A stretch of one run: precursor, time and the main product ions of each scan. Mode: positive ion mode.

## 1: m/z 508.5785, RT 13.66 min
Strong (over 33%): [508.5797]
Medium (8 to 33%): [135.0035 156.0704 181.0362 200.9536 264.8655 270.3284 271.3240 283.2641 306.8965 403.1322 441.3307 442.2965 464.2481 464.3508 465.3557 465.5355 490.5451 505.3540 505.5616 506.3270 506.3900]

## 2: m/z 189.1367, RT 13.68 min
Strong (over 33%): [149.1187 189.1374]
Medium (8 to 33%): [134.0954]
Weak (up to 8%): [91.0518 132.9441 135.1007 140.0470 145.9564 148.1087 150.1180 151.1273 158.0956 159.1010 160.1114 163.9672 172.1218 174.1277 175.1307]

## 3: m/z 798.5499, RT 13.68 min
Strong (over 33%): [136.1114]
Medium (8 to 33%): [121.0831 137.1139 138.1205 167.0114 226.9510 454.8664 495.8356 580.8837 795.5469]
Weak (up to 8%): [120.0833 129.9958 150.1259 216.9187 260.9549 310.9366 402.8885 472.3622 480.2630 578.9475 796.2921 798.5440]

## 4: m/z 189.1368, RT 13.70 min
Strong (over 33%): [134.0950 149.1196 189.1381]
Medium (8 to 33%): [174.1232]
Weak (up to 8%): [91.0536 107.0841 108.9062 133.0746 134.1192 135.1016 136.1389 144.0555 148.1111 156.0800 158.0930 159.0905 161.1202 173.1154 175.1296 187.1222]

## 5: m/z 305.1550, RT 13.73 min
Strong (over 33%): [305.1576]
Weak (up to 8%): [173.1338 236.9270 245.1613 303.1378 303.1907]

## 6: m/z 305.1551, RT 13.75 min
Strong (over 33%): [305.1588]
Weak (up to 8%): [212.2326 292.2140 303.1190 303.1467]

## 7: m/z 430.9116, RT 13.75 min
Strong (over 33%): [226.9506]
Medium (8 to 33%): [150.1213 158.9638 227.9586 250.0062 250.8786 252.8749 294.9455 346.9510 360.3228 362.9191 402.2025 412.3680 429.3192 429.3763]
Weak (up to 8%): [227.8624 284.8915 363.2528 415.1897 429.2446]

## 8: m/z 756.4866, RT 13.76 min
Strong (over 33%): [120.9618 146.9825 164.0083 184.0743 185.0702 218.9162 243.9457 270.9782 316.1918 448.8262 464.8882 592.5703 617.4615 617.8276 619.4810 711.5067 752.5119 753.4577 753.5774 753.7061 754.5056 754.5779]

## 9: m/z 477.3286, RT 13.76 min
Strong (over 33%): [135.0016 477.3315]
Medium (8 to 33%): [105.0715 129.9825 158.9755 173.0766 226.9574 270.9795 273.1800 274.8832 309.2201 341.2068 350.9961 433.3447 434.3562 437.3394 437.3686 439.3729 442.2603 461.3506 474.3593 475.3195]

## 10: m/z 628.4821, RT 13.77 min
Strong (over 33%): [560.5006 561.5055]
Medium (8 to 33%): [136.1067 150.1290 151.1275 226.9529 270.9868 296.9138 313.2047 325.1797 421.9198 427.8641 450.9703 489.8364 490.8622 625.4109 626.4197 626.6191]
Weak (up to 8%): [257.2099 311.1547 368.9378 589.5603]

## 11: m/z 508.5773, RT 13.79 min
Strong (over 33%): [508.5790]
Medium (8 to 33%): [311.2842 313.3065 464.3596 465.3678]
Weak (up to 8%): [107.9634 132.9878 187.1986 192.1487 207.0798 226.9466 256.2597 265.9582 284.3076 310.1897 311.9201 352.9131 370.8819 388.9380 453.7805 492.3144 505.3424]

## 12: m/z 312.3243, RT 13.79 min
Strong (over 33%): [312.3242]
Medium (8 to 33%): [107.9716 158.9576 174.9428 226.9496 243.9396 310.1301]
Weak (up to 8%): [176.0581 252.2734 294.3163 298.1631]

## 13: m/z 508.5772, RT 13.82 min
Strong (over 33%): [508.5799]
Medium (8 to 33%): [226.9505 254.2815 465.3709 466.3789 505.3290]
Weak (up to 8%): [135.0062 216.9435 218.9178 229.1014 245.1894 256.2619 270.3170 274.2726 284.2900 284.3270 302.9799 304.9820 405.1732 481.5899 506.5063 506.5615]

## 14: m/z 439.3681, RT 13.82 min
Strong (over 33%): [439.3720]
Medium (8 to 33%): [107.9654 153.0910 201.1374 226.1049 226.9526 233.9152 305.1454 376.3560 420.3411 421.3531 422.3360 423.3596 436.4900]
Weak (up to 8%): [149.1326 203.0699 243.9351 301.3470 323.2336 437.2297 437.3470 437.4968]

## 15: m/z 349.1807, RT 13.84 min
Strong (over 33%): [349.1805]
Medium (8 to 33%): [278.9564 304.9786 347.2732]
Weak (up to 8%): [157.1013 178.9963 192.9330 226.0422 331.1353 347.1634]

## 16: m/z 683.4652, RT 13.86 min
Strong (over 33%): [683.4709]
Medium (8 to 33%): [150.1283 156.0777 159.1133 209.0636 216.9142 226.2157 233.1923 233.9131 264.2657 271.1864 341.2650 415.4567 420.8646 441.2384 448.9519 475.3039 497.3097 545.8889 680.4212 681.4442 681.6509]

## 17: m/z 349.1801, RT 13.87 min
Strong (over 33%): [349.1837]
Medium (8 to 33%): [265.9582]
Weak (up to 8%): [129.9891 284.0150 305.1176 307.2558 309.2195 327.9559 347.1581 347.3175]

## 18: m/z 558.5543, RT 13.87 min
Strong (over 33%): [558.5596]
Medium (8 to 33%): [134.9993 160.9688 216.9226 217.1078 221.1201 226.9547 316.0108 334.1734 352.8982 353.9197 364.9193 421.8986 422.8724 539.4492]
Weak (up to 8%): [228.9629 243.1276 270.9634 271.9772 274.1310 319.0110 491.9163]

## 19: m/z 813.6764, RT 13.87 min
Strong (over 33%): [150.1263 184.0739]
Medium (8 to 33%): [135.0041 135.1068 136.1066 151.1249 202.9904 217.1039 270.9734 309.1460 416.9265 448.0626 677.8806 679.4532 695.4901 701.8502 743.6216 749.5392 797.6744 810.0941 811.5605 813.6824]

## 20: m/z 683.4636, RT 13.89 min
Strong (over 33%): [150.1264 151.1296 226.9549 253.1495 681.6199 683.4540]
Medium (8 to 33%): [109.1015 136.0042 174.9479 216.9211 248.1178 289.1221 336.9364 354.9697 362.9255 415.2128 445.3699 453.4536 469.2611 515.7339 554.3839 680.6632]

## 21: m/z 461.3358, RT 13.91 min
Strong (over 33%): [461.3370]
Medium (8 to 33%): [129.9845 135.0013 158.9627 225.0886 226.9509 245.1613 361.2672 458.4645 459.3261 459.4323]
Weak (up to 8%): [226.0840 265.9615 270.9865 280.1436 375.1754 393.9466 407.9658 419.2867 437.3387 459.2617 459.4797]

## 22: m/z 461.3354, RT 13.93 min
Strong (over 33%): [418.2766 459.3243 461.3421]
Medium (8 to 33%): [135.0108 150.1263 158.9630 226.9548 243.9356 255.9319 265.9685 266.9659 270.9740 279.1431 281.1584 294.9388 326.8933 379.0023 403.2675 420.2989 423.3149 446.0605 459.4211]

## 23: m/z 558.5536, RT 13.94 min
Strong (over 33%): [558.5574]
Medium (8 to 33%): [129.9893 132.9857 135.0078 136.0047 145.1089 190.9234 200.9460 216.9331 221.9707 274.1480 285.9205 294.9456 353.8020 357.4312 362.9268 420.8822 430.9252 491.9314 555.4185 556.1679 556.2759]

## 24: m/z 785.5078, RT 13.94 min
Strong (over 33%): [150.1300 158.9634 180.1167 200.9516 226.9517 251.2382 271.9807 294.9524 312.9586 337.1860 365.1140 437.3396 482.8278 495.5532 608.8798 647.5577 707.4517 714.4510 720.3574 728.4350 762.4978 783.6880]

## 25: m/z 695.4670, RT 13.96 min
Strong (over 33%): [695.4713]
Medium (8 to 33%): [90.9798 127.0394 151.1422 181.1565 226.9486 255.2000 260.1709 270.9703 294.1699 309.9553 357.2277 366.9565 417.2466 418.2538 420.8897 430.9132 454.9010 515.9024 561.5143 580.8990 657.3570]

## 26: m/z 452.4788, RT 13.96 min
Strong (over 33%): [452.4828]
Medium (8 to 33%): [200.2045 218.9299 228.2377 229.2343 256.9674]
Weak (up to 8%): [128.9521 154.1519 249.1634 255.9380 256.2613 257.2661 274.2796 298.9854 324.8999 382.3492 387.1782 409.3463 434.4057 449.3322 450.3499 450.4507]

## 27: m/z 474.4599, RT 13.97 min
Strong (over 33%): [135.0025 270.9787 474.4668]
Medium (8 to 33%): [144.1371 156.1450 156.9817 173.0726 200.9503 202.9964 233.0406 264.9339 271.9936 315.1238 328.0212 368.0439 415.3477 420.2449 449.3271 451.3600 458.4012 471.3297 472.3677]

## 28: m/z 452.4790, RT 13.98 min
Strong (over 33%): [452.4811]
Medium (8 to 33%): [228.2303 256.2667]
Weak (up to 8%): [82.9890 121.1039 134.9978 200.2126 208.1781 216.9272 229.2339 242.2470 274.1045 285.2942 298.3211 309.9828 310.2317 312.3279 314.9991 380.2966 390.3561 414.2729 449.1162]

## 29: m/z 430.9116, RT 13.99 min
Strong (over 33%): [226.9510]
Medium (8 to 33%): [150.1309 158.9646 224.9840 228.9576 245.0927 299.2190 319.2775 363.9617 365.1320 373.3388 401.1845 427.1475 428.3124 429.3079]
Weak (up to 8%): [427.0612]

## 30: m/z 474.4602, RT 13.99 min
Strong (over 33%): [474.4637]
Medium (8 to 33%): [129.9845 135.0038 158.9752 200.9546 202.9875 223.1221 226.9491 268.9623 270.9749 336.9842 406.9531 428.3947 432.3625 436.3194 472.0335]
Weak (up to 8%): [200.9991 265.9646 336.9168 431.3195 472.3232 472.4735]

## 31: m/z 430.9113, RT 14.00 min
Strong (over 33%): [226.9513]
Medium (8 to 33%): [158.9630 202.8968 365.0215 428.2999]
Weak (up to 8%): [107.9654 198.9782 228.9587 234.9247 236.9882 246.9876 252.8743 275.2358 362.9204 373.3426 377.1322 413.2971 414.2768 414.9455 415.2577 427.2873 429.3227]

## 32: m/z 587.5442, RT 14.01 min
Strong (over 33%): [585.4662 587.5442]
Medium (8 to 33%): [135.0049 147.0930 150.1273 151.1322 227.1864 270.9608 287.9695 301.1465 315.0165 317.2127 331.2328 397.3350 448.8926 448.9221 479.3648 529.5015 534.2567 549.3397 583.3181 585.3968]

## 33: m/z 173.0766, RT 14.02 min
Strong (over 33%): [173.0783]
Medium (8 to 33%): [105.0489 130.9712 143.0685 157.0714 158.0982 160.0990]
Weak (up to 8%): [135.1077 160.1191]

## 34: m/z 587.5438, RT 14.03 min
Strong (over 33%): [587.5457]
Medium (8 to 33%): [136.1113 150.1306 151.1250 173.0789 199.1834 214.9899 237.1110 243.2208 303.1533 315.0111 315.1942 319.2707 329.2115 352.9073 466.8250 500.3888 550.8900 584.5354 585.3876 585.4625 585.6330]

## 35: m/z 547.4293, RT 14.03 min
Strong (over 33%): [508.5555 547.4304]
Medium (8 to 33%): [122.0938 135.0034 150.1241 175.9579 277.1313 298.3507 310.2039 336.9188 349.1152 409.1447 410.8583 461.3585 483.3300 487.4165 503.2868 509.5479 544.5203 544.5648 545.3729 545.5577]

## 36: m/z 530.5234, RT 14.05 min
Strong (over 33%): [530.5272]
Medium (8 to 33%): [135.0013 243.9466 528.5548]
Weak (up to 8%): [151.1104 190.9699 200.9503 201.0981 218.0414 226.9501 226.9828 260.9096 260.9539 270.9865 294.9281 309.9901 336.9350 374.3089 391.9152 462.3390 471.4029 527.4296]

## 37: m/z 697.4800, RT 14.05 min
Strong (over 33%): [697.4872]
Medium (8 to 33%): [150.1299 257.2105 441.2451]
Weak (up to 8%): [127.0339 151.1375 185.0375 218.9798 219.1801 226.9498 234.8883 265.9519 270.9704 313.2821 315.2756 323.2660 331.2043 420.2861 421.8952 470.2871 491.9439 497.3166]

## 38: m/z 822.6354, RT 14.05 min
Strong (over 33%): [822.6430]
Medium (8 to 33%): [98.0722 129.9869 135.0083 146.9872 173.0764 185.0754 229.2342 242.9292 365.1248 403.2725 497.3218 576.7570 615.8102 643.5709 671.8610 697.4728 738.5167 757.5751 780.9847 820.5680 820.6707]

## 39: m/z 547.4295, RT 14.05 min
Strong (over 33%): [296.3208 298.3538 507.4208 508.5410 547.4265]
Medium (8 to 33%): [126.0575 150.1309 209.1990 210.1875 226.9488 256.2659 265.9590 299.3501 412.8891 429.4091 487.4166 521.4318 544.4070 544.5110 545.3555 545.4199 545.5497]

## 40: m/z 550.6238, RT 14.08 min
Strong (over 33%): [550.6287]
Medium (8 to 33%): [508.5447 509.5409 547.4402 548.4352]
Weak (up to 8%): [107.9676 210.1823 218.9105 261.1057 270.3090 270.9736 294.9554 298.3453 299.3501 320.2351 359.2088 371.0968 437.2266 482.8314 483.0194 495.5672 547.5474]

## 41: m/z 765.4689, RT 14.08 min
Strong (over 33%): [697.4849 698.4943]
Medium (8 to 33%): [106.9484 138.0514 150.1283 244.9777 257.2162 265.9681 301.2159 317.9740 343.2203 349.2677 463.3485 479.2738 497.3011 558.8738 626.8231 699.4958 761.6066 762.5037 762.6148 763.6212]

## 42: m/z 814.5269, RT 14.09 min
Strong (over 33%): [150.1277 814.5278]
Medium (8 to 33%): [135.0005 151.1297 184.0760 189.1425 226.9532 270.9772 288.9974 674.6042 680.9033 748.5294 756.6167 798.8107 811.5339 811.6753 812.5832]
Weak (up to 8%): [197.9719 217.1107 243.9321 674.9752 812.6229]

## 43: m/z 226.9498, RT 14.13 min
Strong (over 33%): [90.9779 97.0990 111.1181 119.0693 124.1188 150.9490 158.9646 166.0665 167.1557 170.0889 181.0847 184.2103 211.1235 225.1396]

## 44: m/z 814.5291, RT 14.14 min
Strong (over 33%): [150.1279]
Medium (8 to 33%): [113.0958 134.0919 151.1327 184.0758 186.0787 223.0987 239.9668 265.9736 295.2325 482.3683 489.8938 538.9185 540.8839 569.3058 663.4587 675.6349 699.5015 746.5888 748.8799 810.4974 812.5593]

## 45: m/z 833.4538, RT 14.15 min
Strong (over 33%): [697.4854 698.4858]
Medium (8 to 33%): [174.0834 441.2421 830.0629]
Weak (up to 8%): [97.0304 146.9776 217.1050 230.0154 293.0787 398.3162 419.2628 496.4127 552.2974 558.8601 573.4641 696.4677 697.5594 699.4940 767.0047 829.6353 829.8245]

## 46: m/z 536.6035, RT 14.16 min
Strong (over 33%): [135.0027 150.9759 226.9559 247.1351 256.2568 267.9649 284.3026 284.3283 286.2603 324.2044 327.3367 346.9658 367.2082 399.1627 401.9270 401.9589 432.2515 466.8684 492.5624 520.5914 534.4003 534.6303]

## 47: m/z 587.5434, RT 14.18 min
Strong (over 33%): [585.4960 587.5479]
Medium (8 to 33%): [135.0060 151.1300 184.8941 247.1791 267.1672 288.2570 301.1641 303.1963 304.2042 315.0035 380.9144 383.1841 414.2207 520.8322 541.3882 545.4012 553.3781 583.5352 585.3828 585.4451]

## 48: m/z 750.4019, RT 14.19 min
Strong (over 33%): [709.3784 710.3837 711.3797]
Medium (8 to 33%): [134.1010 134.9981 150.1317 158.9628 167.9749 226.9570 270.9868 359.2353 474.9369 710.0787 712.3880 748.5352]
Weak (up to 8%): [145.9923 173.0738 404.9448 466.3178 475.9510 680.4102 713.3857]

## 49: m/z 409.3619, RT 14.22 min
Strong (over 33%): [409.3647]
Medium (8 to 33%): [135.0013 217.1931]
Weak (up to 8%): [98.0328 146.1031 184.0697 184.8834 216.9233 247.7174 270.9756 271.0754 273.1964 273.9535 275.1241 283.2408 366.2174 368.2234 374.9178 394.2831 398.4355 407.3517 407.4039]

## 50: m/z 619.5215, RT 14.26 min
Strong (over 33%): [135.0027 203.9899 291.9381 395.9618 538.0221 540.0024 617.4223 617.4601 619.5283]
Medium (8 to 33%): [159.1184 198.9616 204.9945 252.8745 270.9867 315.1871 333.9517 347.1805 352.9516 393.9797 463.3570 558.0225 617.5720]

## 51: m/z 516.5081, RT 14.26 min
Strong (over 33%): [226.9533 516.5096]
Medium (8 to 33%): [107.9841 109.9035 119.0844 134.9944 147.0909 150.1284 244.9776 256.2627 301.1986 311.9256 331.2223 393.9586 402.8528 448.9479 474.3521 475.3041 477.3722 513.9150 514.4414 514.5626]

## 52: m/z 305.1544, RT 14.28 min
Strong (over 33%): [305.1560]
Weak (up to 8%): [91.0537 190.1647 199.0288 237.1139 303.1398]

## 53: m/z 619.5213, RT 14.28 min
Strong (over 33%): [340.1959 540.0085 616.5040 617.4686 619.5249]
Medium (8 to 33%): [101.0588 158.9601 226.9546 267.2124 270.0013 270.9734 271.9374 311.1683 313.1832 321.1472 335.2220 339.1971 366.3729 424.2731 477.0105 555.0079 579.3834]

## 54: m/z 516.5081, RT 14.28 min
Strong (over 33%): [516.5105]
Medium (8 to 33%): [119.0908 135.0035 158.9657 187.1387 226.9488 243.9382 270.9898 295.8102 306.2870 315.0032 362.9221 473.1454 477.3342 514.5334]
Weak (up to 8%): [184.1072 242.9228 270.3185 283.2607 341.2061 365.0142 447.9234]

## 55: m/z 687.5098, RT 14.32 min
Strong (over 33%): [619.5216]
Medium (8 to 33%): [135.0013 150.1289 200.9515 226.9483 250.2612 301.2162 339.1989 494.5670 548.5156 614.9864 620.5290 620.9777 621.5280 621.6028 622.5211 622.5608 641.5284 685.3516 685.4457 685.5363 685.6506]

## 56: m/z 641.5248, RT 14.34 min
Strong (over 33%): [150.1274 641.5339]
Medium (8 to 33%): [151.1350 158.9605 183.1771 221.9677 269.1457 284.2671 293.9073 311.3024 312.2899 327.2289 359.2200 378.9054 505.8491 507.4005 597.4605 599.4809 601.4888 612.4523 639.3975 639.4740]

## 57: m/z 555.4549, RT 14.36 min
Strong (over 33%): [555.4608]
Medium (8 to 33%): [552.6359]
Weak (up to 8%): [128.9566 129.9876 132.9902 150.1237 188.0631 200.9498 216.9322 257.2260 261.1317 265.9736 273.3345 294.9385 336.9409 420.8834 422.0058 510.5597 516.5007 551.6266 552.5626 553.4345]

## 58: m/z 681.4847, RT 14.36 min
Strong (over 33%): [135.0038 681.4878]
Medium (8 to 33%): [150.1212 150.9833 245.1897 265.9716 270.9913 309.2716 315.1026 327.2287 377.9025 381.1389 383.1318 404.9010 407.9423 464.3475 474.9445 498.8945 510.5642 529.8552 677.4623 678.4393]

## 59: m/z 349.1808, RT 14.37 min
Strong (over 33%): [349.1838]
Medium (8 to 33%): [164.1460]
Weak (up to 8%): [158.9604 188.1422 216.9496 242.0554 290.0982 308.2687 309.2012 321.1692 335.1569 347.1437 347.1684 347.2142 347.3291]

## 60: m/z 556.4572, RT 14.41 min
Strong (over 33%): [226.9520 556.4589]
Medium (8 to 33%): [135.0022 158.9627 218.9149 219.0975 245.1582 265.9550 287.9595 294.9450 336.9206 410.3853 419.9268 429.3511 465.4025 482.2103 491.8862 510.4331 516.4950 517.5083 536.5779 554.3612]

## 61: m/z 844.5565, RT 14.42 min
Strong (over 33%): [150.1273]
Medium (8 to 33%): [151.1293 226.9528 227.9577 243.9351 270.9713 368.9756 450.8811 538.8904 573.8447 605.3303 637.8578 711.3887 711.4981 712.5087 774.5416 775.5486 842.6551 844.5556]
Weak (up to 8%): [135.1077 217.1048 315.0175]

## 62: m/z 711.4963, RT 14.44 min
Strong (over 33%): [711.5056]
Medium (8 to 33%): [121.0887 150.1259 158.9630 211.2131 226.9460 242.9200 244.0752 271.9870 287.1532 342.1925 357.1486 420.8862 430.9200 455.2830 456.2603 472.9685 536.4448 577.4504 708.4979 709.4943 709.6074]

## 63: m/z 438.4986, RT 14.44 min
Strong (over 33%): [438.5049]
Medium (8 to 33%): [135.0016 155.0180 185.8886 216.9202 263.2746 270.9737 301.0053 363.3018 377.3763 379.9091 392.3449]
Weak (up to 8%): [129.9960 158.9653 185.9103 352.8888 396.4078 436.4406]

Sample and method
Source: Actinomyces meyeri
Mass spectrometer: maXis
Material: biofilm extract
Dataset: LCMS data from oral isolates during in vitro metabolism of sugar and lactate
